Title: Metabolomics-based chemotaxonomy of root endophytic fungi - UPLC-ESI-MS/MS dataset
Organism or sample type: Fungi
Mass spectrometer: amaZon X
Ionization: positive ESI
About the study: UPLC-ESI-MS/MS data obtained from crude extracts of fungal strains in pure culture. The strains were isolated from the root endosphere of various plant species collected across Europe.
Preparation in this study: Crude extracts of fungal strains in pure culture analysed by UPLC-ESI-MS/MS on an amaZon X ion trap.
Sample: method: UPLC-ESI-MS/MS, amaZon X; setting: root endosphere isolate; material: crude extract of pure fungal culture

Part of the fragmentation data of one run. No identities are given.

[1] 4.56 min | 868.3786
strong (>30%): 722.376 723.364 866.481
medium (5-30%): 412.069 414.106 415.128 415.433 416.148 434.996 436.948 454.978 492.053 504.928 574.175 576.307 720.329 721.435 722.649 723.596 724.408 725.482 832.143 850.426 851.452
weak (<5%): 397.022 561.897 702.270 728.776 849.279 850.581 851.651 852.415

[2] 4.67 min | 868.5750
strong (>30%): 722.371 723.370
medium (5-30%): 378.119 396.140 398.180 414.131 415.209 722.608 723.573 724.378 725.429 805.621 849.388 850.478 851.423 866.525
weak (<5%): 443.075 468.960 576.266 705.116 852.483

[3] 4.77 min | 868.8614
strong (>30%): 850.463 851.484
medium (5-30%): 414.171 722.426 723.388 724.416 850.756 852.469

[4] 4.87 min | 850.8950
strong (>30%): 364.117 379.140 380.112 396.127 704.386 705.392 706.379
medium (5-30%): 365.162 378.214 381.108 397.118 419.140 704.701 705.568 707.342 831.325 832.208
weak (<5%): 277.897 366.119 398.055 672.306 761.209 768.947

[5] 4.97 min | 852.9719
strong (>30%): 706.440 707.428
medium (5-30%): 398.189 399.174 708.451 709.449

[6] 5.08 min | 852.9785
strong (>30%): 398.181 706.474 707.439
medium (5-30%): 399.164 708.415
weak (<5%): 706.716 709.365

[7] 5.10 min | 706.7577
strong (>30%): 398.153 560.274 561.235
medium (5-30%): 380.164 381.100 399.134 560.457 562.264

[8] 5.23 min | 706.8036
strong (>30%): 398.145 560.218 561.284
medium (5-30%): 286.773 286.966 287.975 380.119 399.127 423.828 528.270 560.394 562.266 687.178 688.461 689.295 690.459
weak (<5%): 401.117 468.897 610.059 676.147 677.085

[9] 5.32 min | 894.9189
strong (>30%): 706.444 707.341 734.424 748.345 749.412 834.513 835.504 845.266 863.042 873.913 875.451 876.269 877.365
medium (5-30%): 398.144 399.119 473.943 474.968 475.946 581.459 614.067 614.928 631.054 688.389 708.340 748.620 765.408 837.381 839.929 844.949 857.343 863.364 865.180 866.429 874.906 875.118 877.806

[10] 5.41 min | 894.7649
strong (>30%): 444.985 456.966 473.826 474.979 475.983 476.938 629.095 875.254
medium (5-30%): 419.025 429.115 443.032 458.090 458.979 461.071 474.011 478.059 494.976 520.241 524.022 621.170 706.410 707.301 758.616 793.023 834.417 835.394 845.207 846.244 851.210 856.366 858.527 859.339 863.430 876.240 877.129 878.479

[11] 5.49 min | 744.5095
strong (>30%): 441.927 442.963 455.993 695.824 696.163 697.167 714.381 725.243 727.201
medium (5-30%): 294.022 344.928 443.959 456.977 472.962 480.928 488.959 519.959 525.991 528.022 582.127 600.115 601.236 628.683 631.168 638.941 647.193 668.179 677.865 693.178 694.930 696.772 698.210 713.808 726.180 727.517 728.145

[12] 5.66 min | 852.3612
strong (>30%): 398.112 706.441 707.393
medium (5-30%): 391.897 394.913 421.013 422.993 432.924 438.997 440.997 442.991 450.898 452.978 455.001 465.053 476.022 563.914 591.194 596.834 620.086 626.616 641.835 708.285 753.304 793.459 796.366 800.960 805.023 806.232 815.014 815.971 818.773 834.350 834.929 835.325 850.412

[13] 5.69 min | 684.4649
strong (>30%): 272.087 410.936 666.236
medium (5-30%): 220.959 238.991 253.961 263.995 273.168 274.022 275.084 283.865 298.897 300.928 317.802 328.928 337.897 396.990 404.991 411.789 444.928 468.896 485.834 543.654 586.334 590.147 621.117 631.147 641.243 664.960 665.963 667.145 668.178
weak (<5%): 224.802 260.988 568.178 682.335

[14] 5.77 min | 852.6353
strong (>30%): 706.430 707.417
medium (5-30%): 398.135 399.026 415.959 420.829 421.089 423.029 435.098 439.779 443.033 453.018 490.956 576.209 576.991 641.867 663.681 670.085 708.419 709.378 720.397 754.460 767.303 787.378 794.296 802.209 805.012 809.323 817.303 833.284 833.605 833.860 834.012 834.237 834.469 835.227

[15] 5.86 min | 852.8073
strong (>30%): 706.362 707.414 708.345
medium (5-30%): 319.928 360.306 398.178 399.189 400.171 420.927 423.060 437.071 437.928 439.037 444.084 452.944 455.035 457.952 484.742 526.205 669.241 692.366 726.116 750.170 758.397 775.231 781.221 789.376 795.499 817.368 818.085 833.154 833.337 834.156 834.870 835.342 836.266

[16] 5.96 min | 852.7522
strong (>30%): 443.044 706.373 707.459
medium (5-30%): 380.239 394.954 398.142 399.250 420.975 422.950 430.773 433.115 435.965 436.939 438.964 453.083 454.959 474.400 483.009 488.897 514.084 549.056 586.020 635.210 708.474 735.148 778.116 789.617 815.474 833.203 833.400 834.085 834.319 834.753 835.366 836.203 852.764

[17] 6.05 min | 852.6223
strong (>30%): 398.146 706.406 707.417
medium (5-30%): 330.773 357.804 361.035 380.095 385.929 399.127 419.000 420.337 432.951 434.018 434.858 438.888 450.975 452.958 481.141 484.025 491.025 494.084 570.993 695.304 707.742 708.463 714.053 725.367 769.898 770.138 788.335 793.211 822.334 833.089 833.336 834.314 835.493

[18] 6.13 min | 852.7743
strong (>30%): 398.231 706.389 707.381 833.209 834.423
medium (5-30%): 252.834 291.022 368.994 394.953 399.106 408.928 421.233 424.982 429.874 433.053 445.102 450.937 452.938 454.899 457.217 470.898 495.588 527.903 536.866 608.053 707.621 708.417 719.289 738.334 761.193 795.487 804.415 833.870 835.290 836.300 837.115

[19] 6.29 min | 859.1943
strong (>30%): 424.995 441.077 442.934 455.015 840.445 842.371
medium (5-30%): 284.959 292.241 408.974 427.053 432.887 438.837 439.025 439.955 442.033 443.106 452.919 457.066 458.163 493.023 513.175 520.959 732.178 748.335 751.806 755.241 791.187 822.179 823.355 826.242 829.088 829.987 839.027 839.366 840.242 841.288

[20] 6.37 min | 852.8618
strong (>30%): 438.995 457.049 706.428 707.457 708.330
medium (5-30%): 274.869 326.865 374.975 382.970 398.084 398.285 399.089 422.925 423.865 433.104 433.896 434.993 436.039 436.973 441.078 442.013 450.951 452.981 466.927 478.897 485.960 525.055 561.376 747.272 762.303 817.149 833.346 834.317 835.216 835.539 836.602

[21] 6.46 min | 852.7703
strong (>30%): 434.980 438.960 706.403 707.384
medium (5-30%): 392.897 395.020 398.173 399.068 420.996 433.308 435.992 437.069 438.040 440.012 441.025 441.885 452.976 453.172 456.973 470.141 482.897 612.116 688.339 708.360 718.620 738.113 742.085 755.429 772.281 795.265 810.128 815.209 816.318 833.397 834.339 835.339

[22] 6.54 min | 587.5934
strong (>30%): 425.055
medium (5-30%): 203.022 304.959 352.887 369.022 425.958 426.187 427.054 439.018 503.082 531.178 541.083 543.143 559.144 559.525 569.137
weak (<5%): 273.991 467.043 551.304

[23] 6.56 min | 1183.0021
strong (>30%): 425.963 426.951 588.036 792.334 810.364 811.357 828.296 829.265 1021.438
medium (5-30%): 357.918 407.979 438.949 570.109 589.060 601.104 602.134 616.162 619.075 689.317 762.217 780.093 781.222 793.360 810.818 823.374 826.346 827.392 827.727 972.441 990.387 1002.327 1003.413 1020.437 1146.535 1164.526 1165.523

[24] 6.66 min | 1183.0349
strong (>30%): 422.899 497.022 572.024 598.156 630.053 679.043 687.116 688.459 689.069 690.116 705.999 710.023 724.222 750.148 770.494 780.152 790.591 794.243 810.498 821.373 828.523 829.314 876.258 900.187 922.496 999.874 1005.276 1068.007 1071.210 1119.274 1129.508 1163.425 1164.473
medium (5-30%): 752.215 820.804 916.203

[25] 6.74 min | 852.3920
strong (>30%): 398.132 706.408 707.422 834.363 835.443
medium (5-30%): 305.991 322.959 397.887 399.161 407.039 420.961 432.809 433.949 434.917 436.992 438.101 439.935 440.925 452.992 457.176 465.897 467.846 543.084 708.353 749.273 759.397 790.211 793.022 805.300 806.741 815.309 832.457 832.797 833.229 833.416 835.177

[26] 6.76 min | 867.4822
strong (>30%): 831.390 848.075 848.329 849.351 850.548
medium (5-30%): 311.116 374.917 390.808 394.967 406.961 409.928 411.009 413.124 424.019 432.847 436.951 450.938 452.974 453.980 481.016 504.025 529.227 573.741 576.084 696.081 703.198 800.245 808.373 818.175 820.118 824.140 838.108 847.343 848.898 850.121 851.366

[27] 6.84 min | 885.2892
strong (>30%): 403.741 422.024 425.070 438.974 447.997 450.949 465.026 466.893 468.923 469.938 471.002 471.913 600.304 619.595 706.429 739.473 764.718 780.179 791.210 793.408 801.253 850.394 853.197 854.434 862.960 865.315 866.235 867.171 867.387 868.346 871.178
medium (5-30%): 395.143 595.088 663.428 829.366 839.272

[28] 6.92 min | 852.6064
strong (>30%): 435.011 706.370 707.406
medium (5-30%): 303.991 398.180 399.090 423.037 438.955 440.945 441.942 560.139 708.426 819.644 832.996 833.307 834.215 834.454 835.268 836.352
weak (<5%): 399.965 416.914 418.950 432.943 435.955 756.304 791.992 835.500

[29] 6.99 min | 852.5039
strong (>30%): 435.019 439.021 706.330 833.247 834.400 835.408
medium (5-30%): 281.088 395.028 398.131 402.846 410.941 416.915 436.986 437.959 441.018 441.966 456.994 517.929 598.022 706.651 707.393 708.345 717.160 735.180 763.236 792.369 793.335 794.316 806.813 814.336 815.314 815.541 833.628 834.021 836.331 850.409

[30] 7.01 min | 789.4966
strong (>30%): 377.014 395.004
medium (5-30%): 243.045 243.991 244.911 254.984 256.996 261.082 287.012 291.056 293.022 297.013 302.023 302.871 317.018 318.146 324.929 330.980 335.059 348.963 351.117 352.022 359.094 374.924 377.959 393.060 394.046 394.666 469.897 590.240 637.095 753.383 770.253 771.330 772.334 773.257

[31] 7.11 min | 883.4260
strong (>30%): 429.115 466.988 469.046 863.359 864.362 864.583 865.263 865.489 866.301
medium (5-30%): 254.979 422.891 423.085 438.976 439.940 441.029 470.973 484.117 539.871 574.119 591.306 686.023 748.189 774.950 787.390 810.251 836.214 836.983 847.406 848.409 849.303 852.016 854.219 854.527 863.708 866.509 867.303

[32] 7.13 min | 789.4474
strong (>30%): 394.926 618.272 662.147 715.389 736.260 755.146 770.279 771.338 772.437
medium (5-30%): 298.022 352.931 360.980 371.897 376.928 404.969 412.867 420.178 450.960 455.866 465.004 482.015 485.960 497.024 530.166 548.022 600.265 612.143 617.210 639.177 697.397 709.259 714.491 730.054 751.148 753.339 773.027

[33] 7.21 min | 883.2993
strong (>30%): 450.940 453.036 469.913 847.374 863.275 863.563 864.327 865.326 866.423
medium (5-30%): 319.867 409.006 422.992 429.060 433.741 435.011 441.075 453.946 455.141 457.084 467.932 468.812 472.056 474.303 479.057 482.065 599.429 619.150 764.434 791.406 825.354 839.097 840.237 846.265 848.366 864.717 865.747

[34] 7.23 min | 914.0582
strong (>30%): 439.046 894.358 896.392
medium (5-30%): 420.982 432.928 437.039 437.893 440.018 455.030 466.881 470.071 472.975 482.039 483.042 484.169 484.934 496.126 497.107 498.143 499.069 501.009 502.005 515.078 717.227 726.105 853.429 866.149 867.272 870.552 871.446 877.371 884.177 895.129 895.344 895.658 895.941

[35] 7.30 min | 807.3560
strong (>30%): 331.081 359.064 377.001 392.962 394.049 395.015 434.896 435.977 787.462 788.353 789.361 790.372
medium (5-30%): 273.059 281.000 284.089 291.024 297.974 304.928 325.084 337.993 396.008 405.095 416.989 417.949 419.029 429.025 435.038 499.019 517.181 665.404 703.308 744.352 769.492 770.117 770.348 772.354

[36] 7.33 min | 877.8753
strong (>30%): 465.013 465.925 466.938 858.360 859.125 860.168 860.415 861.365
medium (5-30%): 255.057 375.011 405.038 417.104 419.090 420.967 421.937 424.038 432.887 433.799 435.025 439.085 448.852 468.929 481.939 482.988 537.963 815.311 817.362 832.107 833.175 833.472 840.380 841.454 842.315 843.409 859.389 861.162

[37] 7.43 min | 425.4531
strong (>30%): 221.149 319.959 355.977 357.914 367.991 406.075 407.076 408.053
medium (5-30%): 165.051 266.990 326.959 354.903 369.205 396.990 397.213 397.993 405.053 406.287
weak (<5%): 395.923

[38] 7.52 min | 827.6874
strong (>30%): 425.087 425.975 808.364 809.370 810.357
medium (5-30%): 357.927 423.017 424.044 426.923 796.269 807.342 811.374
weak (<5%): 339.896 795.268 797.320

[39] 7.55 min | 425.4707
strong (>30%): 236.960 265.209 387.710 405.017 406.021
medium (5-30%): 168.990 203.864 216.085 238.145 290.959 298.897 357.896 379.923 388.989
weak (<5%): 408.081

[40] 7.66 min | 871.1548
strong (>30%): 425.856 441.062 441.998 450.968 469.074 822.362 851.423 852.185 852.445 853.392 854.382
medium (5-30%): 284.818 392.959 416.973 419.136 423.999 443.032 454.994 456.017 457.000 467.934 470.991 474.875 476.932 478.008 553.117 668.023 788.258 795.335 797.289 813.363 821.321 824.428 835.509 839.364 840.353
